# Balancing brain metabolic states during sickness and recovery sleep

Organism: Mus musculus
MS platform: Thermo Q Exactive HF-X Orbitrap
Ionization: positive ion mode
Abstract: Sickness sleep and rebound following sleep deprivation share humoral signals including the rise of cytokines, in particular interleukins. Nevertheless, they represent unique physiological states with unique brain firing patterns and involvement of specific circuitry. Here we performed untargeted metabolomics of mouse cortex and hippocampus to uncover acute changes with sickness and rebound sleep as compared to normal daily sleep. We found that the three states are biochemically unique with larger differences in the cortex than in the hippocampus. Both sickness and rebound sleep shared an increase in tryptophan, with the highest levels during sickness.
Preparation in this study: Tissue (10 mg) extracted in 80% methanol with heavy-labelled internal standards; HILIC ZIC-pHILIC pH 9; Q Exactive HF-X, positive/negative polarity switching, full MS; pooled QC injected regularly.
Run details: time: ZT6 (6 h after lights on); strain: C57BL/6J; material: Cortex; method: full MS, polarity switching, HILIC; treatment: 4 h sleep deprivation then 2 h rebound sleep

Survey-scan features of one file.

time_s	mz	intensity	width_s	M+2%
121	765.5246	3.8e5	22	-
123	284.3036	1.1e6	13	-
123	353.2657	3.7e5	19	-
123	728.5577	3.2e5	22	-
124	381.2968	3.1e6	16	-
124	329.0045	4.5e5	57	-
124	774.5420	3.4e5	19	-
124	642.6020	3.1e5	17	-
125	212.1210	4.3e5	16	-
125	480.3155	3.4e5	16	-
125	769.5558	3.3e5	15	-
126	777.5609	3.1e5	19	-
126	105.0698	3.0e5	21	-
126	453.3239	2.7e5	11	-
127	102.0912	2.1e6	23	-
127	568.5848	1.6e6	11	-
127	284.2856	1.4e6	19	-
127	284.2544	1.1e6	9	-
127	415.1945	2.6e5	9	-
128	284.2868	9.2e5	13	-
128	192.1540	2.9e5	12	-
128	280.1620	2.7e5	55	-
129	539.5503	4.9e5	13	-
129	538.1617	3.1e5	63	-
130	218.1102	3.1e5	28	-
131	124.0585	1.8e6	11	-
133	212.0901	4.3e5	18	-
134	233.9146	6.0e5	11	-
134	235.9128	6.0e5	15	-
135	139.1117	3.0e5	54	-
136	123.0663	3.8e5	6	-
137	123.0658	3.8e5	22	-
137	161.0960	2.8e5	41	-
139	222.0524	5.3e6	43	-
143	176.0553	3.7e5	68	-
143	463.1455	3.3e5	48	-
144	124.0869	4.2e6	9	-
144	135.1015	2.7e6	8	-
146	151.1117	3.5e5	63	-
148	102.0913	2.3e6	7	-
151	202.1712	3.0e5	4	-
151	332.1851	2.7e5	31	-
155	98.0712	3.7e6	6	-
155	545.4598	5.6e5	52	-
156	302.1957	1.4e6	12	-
156	195.1225	1.0e6	34	-
156	902.8159	3.5e5	36	-
156	256.1750	3.1e5	25	-
158	104.0705	4.9e6	25	-
158	151.0977	3.1e6	8	-
158	202.1836	1.9e6	7	-
158	327.2524	1.5e6	47	-
158	104.1069	1.1e6	36	-
158	114.1024	7.0e5	9	-
158	359.2171	5.6e5	13	-
158	194.1396	4.9e5	6	-
160	544.4565	1.7e6	56	-
160	356.2871	4.8e5	30	-
161	516.4252	2.7e6	49	-
161	212.1491	2.9e5	22	-
162	383.3149	4.8e5	48	-
162	280.2631	2.8e5	15	-
163	123.0915	3.4e5	22	-
164	137.0822	4.1e6	11	-
164	151.0978	3.8e6	6	-
164	140.0818	2.9e6	19	-
164	136.0869	2.8e6	12	-
164	125.0821	2.5e6	24	-
164	163.0977	2.4e6	17	-
164	149.0822	2.3e6	17	-
164	176.0930	1.9e6	16	-
164	178.1086	1.7e6	17	-
164	139.0978	1.7e6	15	-
164	190.1088	1.4e6	6	-
164	123.0663	1.3e6	13	-
164	164.0931	1.3e6	6	-
164	128.0818	1.2e6	20	-
164	126.0661	1.0e6	6	-
164	179.0927	1.0e6	7	-
164	177.1134	9.6e5	6	-
164	154.0974	9.4e5	8	-
164	87.0552	8.8e5	22	-
164	181.1082	8.6e5	18	-
164	175.0978	8.6e5	6	-
164	188.0929	8.5e5	6	-
164	161.0821	8.4e5	18	-
164	152.0818	8.4e5	6	-
164	108.0556	8.0e5	7	-
164	138.0662	7.4e5	6	-
164	111.0552	6.7e5	25	-
164	193.1084	5.6e5	12	-
164	135.0664	5.5e5	6	-
164	208.1190	5.0e5	12	-
164	215.1037	5.0e5	13	-
164	169.1083	4.8e5	12	-
164	100.0505	4.4e5	17	-
164	156.0768	4.3e5	6	-
164	113.1072	4.0e5	20	-
164	141.0771	4.0e5	7	-
164	168.1131	3.8e5	7	-
164	174.0774	3.6e5	13	-
164	96.0556	3.5e5	8	-
164	200.0931	3.5e5	8	-
164	116.0818	2.9e5	20	-
164	197.1032	2.8e5	17	-
165	74.0600	5.6e6	13	-
165	149.0233	5.3e6	22	-
165	101.0709	5.1e6	13	-
165	110.0712	5.1e6	15	-
165	126.1025	4.8e6	17	-
165	99.0552	4.7e6	13	-
165	97.0760	4.5e6	15	10
165	122.0712	3.8e6	15	-
165	165.1134	3.0e6	22	-
165	153.1134	3.0e6	8	-
165	87.0916	3.0e6	17	-
165	113.0708	2.7e6	13	-
165	101.0345	2.7e6	4	-
165	111.0916	2.7e6	17	-
165	526.2921	2.2e6	11	-
165	84.0556	1.9e6	11	-
165	138.1025	1.8e6	17	-
165	426.3570	1.7e6	15	-
165	76.0393	1.6e6	7	-
165	103.0865	1.6e6	10	-
165	464.3129	1.4e6	11	-
165	81.0447	1.4e6	8	-
165	99.0916	1.3e6	17	-
165	115.0865	1.3e6	17	-
165	127.0865	1.3e6	19	-
165	109.0760	1.2e6	17	-
165	192.1242	1.2e6	17	-
165	115.0502	1.1e6	6	-
165	142.0975	1.0e6	13	-
165	167.1291	9.2e5	9	-
165	217.1195	8.9e5	6	-
165	150.1025	8.8e5	11	-
165	140.1182	7.9e5	9	-
165	148.0869	7.2e5	6	-
165	502.2919	7.0e5	15	-
165	194.1398	6.3e5	18	-
165	86.0838	5.8e5	11	-
165	117.0658	5.7e5	19	-
165	155.0927	5.1e5	12	-
165	144.0767	4.9e5	12	-
165	179.1290	4.8e5	9	-
165	183.0876	3.8e5	12	-
165	162.0582	3.7e5	8	-
165	156.1131	3.5e5	13	-
165	144.1131	3.4e5	17	-
165	125.1072	3.4e5	17	-
165	82.0651	3.3e5	13	-
165	129.0657	3.0e5	20	-
165	262.1434	2.8e5	24	-
165	141.1022	2.7e5	18	-
165	128.0454	2.7e5	24	-
166	132.1018	4.5e6	18	-
166	482.3234	1.1e6	13	-
166	517.4286	9.7e5	49	-
166	119.0815	7.6e5	9	-
166	70.0651	6.3e5	13	-
166	155.1290	5.8e5	13	-
166	276.1955	5.7e5	41	-
166	152.1182	5.0e5	15	-
166	156.1243	4.9e5	11	-
166	568.3390	4.6e5	12	-
166	168.1229	4.2e5	19	-
166	129.1022	4.2e5	19	-
166	71.0603	3.6e5	13	-
166	90.0549	3.4e5	10	-
166	154.9901	3.4e5	12	-
166	162.1025	3.1e5	16	-
166	230.2477	3.1e5	13	-
166	158.0923	2.9e5	20	-
166	191.0855	2.7e5	34	-
167	202.2005	4.8e5	8	-
167	226.1073	3.1e5	11	-
168	247.2094	3.1e6	22	-
168	313.1753	6.5e5	25	-
168	489.3973	4.8e5	52	-
168	131.0814	4.5e5	11	-
168	206.1399	4.3e5	12	-
168	166.1087	2.9e5	16	-
170	438.2973	5.2e5	13	-
170	572.4876	3.6e5	40	-
170	550.3863	3.4e5	10	-
171	151.0978	4.4e6	9	-
171	73.0760	3.3e6	21	-
171	480.3078	1.4e6	13	-
171	134.0712	7.8e5	18	-
171	204.1241	7.8e5	11	-
171	206.1035	7.5e5	13	-
171	231.1350	5.4e5	12	-
171	216.1242	5.4e5	12	-
171	189.1133	5.3e5	22	-
171	241.1193	4.6e5	8	-
171	191.0927	4.5e5	12	-
171	121.0760	4.3e5	13	-
171	183.1240	4.2e5	13	-
171	203.1036	4.2e5	16	-
171	243.1350	4.0e5	10	-
171	209.1032	4.0e5	26	-
171	214.1086	4.0e5	9	-
171	218.1398	3.6e5	17	-
171	112.0504	3.5e5	12	-
171	226.2164	3.3e5	11	-
171	205.1083	3.0e5	11	-
171	84.0443	3.0e5	22	-
171	130.0611	2.8e5	15	-
171	143.0814	2.7e5	21	-
172	94.0651	5.9e5	34	-
172	647.4577	4.7e5	36	-
173	136.0215	1.7e6	66	-
173	488.3939	1.5e6	148	-
173	100.0631	1.2e6	3	-
173	124.0975	9.5e5	7	-
173	193.1334	6.8e5	33	-
173	190.0973	5.9e5	11	-
173	306.1807	4.6e5	8	-
173	300.2012	4.2e5	22	-
173	256.1652	3.6e5	22	-
173	339.2889	3.4e5	15	-
174	210.0793	3.9e6	6	-
174	166.0974	3.2e6	26	-
174	106.0862	2.7e6	8	-
174	230.1398	1.0e6	27	-
174	100.0868	5.4e5	20	-
174	122.0964	4.9e5	30	-
174	108.0807	4.4e5	35	-
174	231.1236	3.8e5	17	-
175	400.3416	2.5e6	12	-
175	454.2921	2.5e6	7	-
175	207.1239	1.5e6	128	-
175	398.3260	1.4e6	8	-
175	95.0603	1.2e6	18	-
175	374.1934	9.4e5	4	-
175	130.0974	7.9e5	18	-
175	229.1194	7.7e5	24	-
175	205.1194	7.6e5	13	-
175	180.1242	7.5e5	16	-
175	89.0709	6.6e5	28	-
175	520.3391	6.6e5	7	-
175	200.1646	5.4e5	9	-
175	142.0862	2.7e5	48	-
176	310.1772	4.2e6	4	-
176	130.0862	4.1e6	11	-
176	203.1593	3.3e6	4	-
176	574.2323	3.0e6	4	-
176	146.1174	2.9e6	6	-
176	85.0647	2.9e6	3	-
176	203.0183	2.5e6	4	-
176	201.3468	2.3e6	4	-
176	494.3235	2.0e6	7	-
176	184.1695	1.9e6	6	-
176	378.0707	1.8e6	6	-
176	361.0443	1.8e6	7	-
176	219.1339	1.6e6	4	-
176	343.2950	1.6e6	4	-
176	229.1546	1.5e6	3	-
176	81.0698	1.5e6	4	-
176	310.2218	1.4e6	4	-
176	176.0375	1.4e6	6	-
176	370.2947	1.1e6	3	-
176	85.0638	1.0e6	7	-
176	142.1225	9.6e5	6	-
176	228.1231	7.2e5	7	-
176	79.0211	7.0e5	7	-
176	128.0705	6.1e5	12	-
176	96.0443	4.8e5	9	-
177	147.0762	2.4e6	4	-
177	80.0494	2.2e6	6	-
177	97.0396	1.6e6	6	-
177	271.0742	1.5e6	3	-
177	119.0603	1.1e6	7	-
177	187.0965	1.1e6	3	-
177	170.1174	9.8e5	9	-
177	246.1868	8.6e5	8	-
177	110.0600	8.5e5	12	-
177	272.1499	4.1e5	15	-
177	112.0756	3.6e5	19	-
179	296.0985	5.0e6	4	-
179	159.0763	2.9e6	7	-
179	116.0705	1.8e6	9	-
179	167.0927	1.5e6	7	-
179	276.0896	1.2e6	6	-
179	227.1023	1.2e6	3	-
179	474.2259	1.1e6	3	-
179	472.2107	9.5e5	4	-
179	164.0818	7.5e5	13	-
179	167.0815	3.2e5	10	-
180	134.0269	2.7e6	4	-
180	458.1947	7.4e5	6	-
180	308.0908	4.7e5	4	-
180	174.1125	4.3e5	6	-
180	88.0215	3.6e5	4	-
180	488.2053	3.4e5	7	-
181	380.2555	2.7e6	8	-
181	434.1951	2.3e6	9	-
181	264.2683	9.6e5	8	-
181	132.0655	8.4e5	13	-
181	414.3321	7.5e5	6	-
181	260.1854	5.0e5	7	-
181	191.0486	4.5e5	10	-
181	383.3150	4.1e5	89	-
181	788.6154	3.2e5	6	-
181	148.0968	3.1e5	9	-
182	378.2399	3.7e5	10	-
182	285.2978	3.1e5	27	-
183	122.0713	2.1e6	4	-
183	179.0926	1.8e6	4	-
183	136.0869	1.6e6	4	-
183	165.0771	1.3e6	4	-
183	149.0822	1.3e6	4	-
183	164.0931	1.1e6	4	-
183	176.0930	1.1e6	4	-
183	151.0979	1.1e6	4	-
183	175.0978	1.1e6	4	-
183	188.0932	1.0e6	6	-
183	250.0932	9.8e5	7	-
183	215.1037	8.7e5	6	-
183	206.1037	8.6e5	6	-
183	218.1037	6.6e5	6	-
183	195.0877	6.6e5	30	-
183	191.0928	6.4e5	8	-
183	194.1037	5.8e5	7	-
183	203.1035	5.7e5	4	-
183	156.0767	5.4e5	7	-
183	153.0770	4.8e5	25	-
183	192.0881	4.7e5	9	-
183	205.1083	4.4e5	7	-
183	177.0771	4.2e5	3	-
183	241.1194	4.2e5	6	-
183	150.0662	4.1e5	36	-
183	232.1192	4.1e5	4	-
183	168.0767	4.1e5	8	-
183	208.1079	3.7e5	153	-
183	135.0665	3.6e5	6	-
183	180.0881	3.4e5	3	-
183	256.1301	3.2e5	9	-
183	244.1309	2.9e5	7	-
183	112.0505	2.8e5	8	-
184	196.1180	1.5e6	8	-
184	90.0550	3.4e5	17	-
184	221.1148	3.3e5	16	-
184	209.1034	3.3e5	8	-
184	244.1186	2.7e5	7	-
185	212.0890	4.4e5	19	-
185	382.2711	2.8e5	10	-
186	222.1218	4.5e5	17	-
186	240.0713	3.9e5	11	-
186	323.1809	3.9e5	18	-
188	202.2050	5.7e5	6	-
188	126.0219	3.6e5	16	-
188	113.0596	2.6e5	45	-
189	85.0760	9.5e5	4	-
189	657.2341	5.3e5	18	-
189	212.0699	3.5e5	12	-
189	102.0549	3.3e5	19	-
190	202.1076	2.1e6	19	-
190	212.0872	2.7e5	20	-
191	194.0845	5.2e6	35	-
191	122.0811	1.5e6	61	-
191	184.0968	1.1e6	20	-
191	242.0996	8.2e5	18	-
191	168.0324	4.7e5	16	-
191	246.1142	3.7e5	19	-
192	220.1439	3.6e5	11	-
192	324.0913	3.1e5	13	-
192	311.1268	2.9e5	19	-
193	220.1115	4.4e5	17	-
193	572.4877	3.0e5	93	-
195	85.0760	4.1e6	4	-
195	103.0865	1.1e6	4	-
195	126.1025	8.9e5	6	-
195	315.1580	2.7e5	54	-
197	212.0997	4.7e5	10	-
198	337.1488	2.9e6	10	-
198	219.0862	1.0e6	11	-
198	423.1822	6.5e5	62	-
198	372.1860	5.3e5	10	-
198	377.1411	2.9e5	10	-
199	171.1127	3.6e6	35	-
199	355.1594	2.0e6	11	-
199	246.1697	7.0e5	13	-
199	193.1335	5.1e5	113	-
199	202.1574	4.1e5	12	-
200	85.0760	1.7e6	3	-
200	171.0764	9.3e5	27	-
200	103.0865	6.0e5	4	-
200	136.0869	4.7e5	4	-
200	123.0665	4.1e5	8	-
200	165.0772	3.5e5	7	-
200	152.0818	3.4e5	4	-
202	176.0553	4.4e5	64	-
202	320.2427	2.6e5	24	-
203	113.0345	9.4e5	10	-
203	99.0440	2.9e5	11	-
206	150.1124	6.9e5	17	-
206	212.0895	4.0e5	26	-
207	172.2058	7.0e5	13	-
